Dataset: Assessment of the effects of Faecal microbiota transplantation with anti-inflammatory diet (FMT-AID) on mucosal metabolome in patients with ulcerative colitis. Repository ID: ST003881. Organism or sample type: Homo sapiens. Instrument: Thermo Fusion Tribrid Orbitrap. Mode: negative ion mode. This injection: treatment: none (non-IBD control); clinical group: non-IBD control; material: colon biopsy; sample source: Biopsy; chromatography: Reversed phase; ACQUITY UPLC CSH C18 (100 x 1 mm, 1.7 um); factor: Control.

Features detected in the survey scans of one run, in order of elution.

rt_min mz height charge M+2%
8.21 91.0035 5.3e6 - -
8.21 112.9855 1.3e6 - -
8.24 130.9441 8.5e5 - -
8.30 193.0507 7.6e6 1 1
8.30 261.0382 9.2e5 1 -
8.30 323.0087 1.4e5 1 -
8.30 278.0284 1.4e5 1 -
8.30 329.0257 1.3e5 1 -
8.39 187.0976 1.2e6 1 1
8.39 137.0243 1.2e5 1 -
8.39 209.0795 1.1e5 1 -
8.45 145.0869 1.6e5 1 -
8.48 91.0035 5.2e6 - -
8.51 116.9284 1.1e6 - -
8.60 174.9560 1.1e6 - -
8.60 214.1449 1.5e5 - -
8.66 130.9440 1.1e6 - -
8.66 115.9205 9.6e5 - -
8.66 181.0717 3.1e5 - -
8.66 232.0594 1.7e5 - -
8.69 310.9311 1.5e5 - -
8.72 100.9334 9.2e5 - -
8.72 258.1712 1.2e5 1 -
8.75 89.0242 1.4e6 - -
8.75 454.2214 2.1e5 1 -
8.75 285.0438 1.5e5 1 37
8.81 112.9855 1.4e6 1 -
8.81 201.1132 2.3e5 1 -
8.81 405.1921 1.8e5 - -
8.87 112.9855 1.4e6 1 -
8.87 242.9436 3.0e5 - -
8.89 330.0556 1.2e5 1 -
8.95 228.1606 2.7e5 - -
8.98 100.9334 1.1e6 - -
8.98 248.9606 1.7e5 - -
8.98 159.1026 1.2e5 - -
9.01 192.9288 1.2e5 - -
9.04 91.0035 4.7e6 - -
9.04 272.1869 1.3e5 - -
9.10 116.9283 1.1e6 - -
